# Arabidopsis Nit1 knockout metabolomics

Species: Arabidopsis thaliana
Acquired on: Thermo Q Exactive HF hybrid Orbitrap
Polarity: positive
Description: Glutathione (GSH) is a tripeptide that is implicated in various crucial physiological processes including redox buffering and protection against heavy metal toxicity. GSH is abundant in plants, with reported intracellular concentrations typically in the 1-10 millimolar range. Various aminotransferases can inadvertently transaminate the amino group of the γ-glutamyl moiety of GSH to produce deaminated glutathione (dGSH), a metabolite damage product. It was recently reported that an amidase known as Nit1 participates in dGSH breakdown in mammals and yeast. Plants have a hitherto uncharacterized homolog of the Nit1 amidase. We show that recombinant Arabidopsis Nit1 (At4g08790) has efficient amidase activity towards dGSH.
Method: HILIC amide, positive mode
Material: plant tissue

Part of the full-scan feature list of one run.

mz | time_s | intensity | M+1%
86.0601 | 127 | 5.8e5 | -
292.1181 | 127 | 4.4e5 | -
370.1946 | 128 | 6.9e5 | -
369.1911 | 130 | 2.8e6 | -
296.1707 | 130 | 5.2e5 | -
130.0500 | 130 | 3.2e6 | -
118.0652 | 130 | 2.1e6 | -
323.0888 | 130 | 1.3e6 | -
392.0748 | 130 | 5.7e5 | -
241.1071 | 130 | 5.4e5 | -
304.1656 | 130 | 5.1e5 | -
107.0856 | 130 | 1.7e6 | -
324.0933 | 131 | 5.4e5 | -
165.1276 | 131 | 4.0e6 | 11
387.2017 | 131 | 4.0e6 | 20
88.0758 | 131 | 3.6e6 | -
188.1283 | 131 | 3.6e6 | -
303.1636 | 131 | 3.6e6 | -
189.1275 | 131 | 2.6e6 | 13
342.1043 | 131 | 2.6e6 | -
285.0972 | 131 | 2.3e6 | 14
183.1382 | 131 | 2.3e6 | 11
180.0868 | 131 | 1.8e6 | -
147.1169 | 131 | 1.7e6 | 10
425.1576 | 131 | 1.6e6 | 20
149.0963 | 131 | 1.4e6 | 11
285.1335 | 131 | 1.3e6 | 16
145.0496 | 131 | 1.3e6 | 10
123.0805 | 131 | 1.3e6 | -
167.1068 | 131 | 1.3e6 | 11
330.1914 | 131 | 1.1e6 | -
85.0285 | 131 | 1.0e6 | -
432.2595 | 131 | 1.0e6 | 23
266.0332 | 131 | 9.7e5 | -
97.0286 | 131 | 9.7e5 | -
127.0391 | 131 | 8.2e5 | -
323.0531 | 131 | 8.0e5 | -
105.0700 | 131 | 6.8e5 | -
205.0709 | 131 | 6.7e5 | -
409.1835 | 131 | 6.6e5 | 20
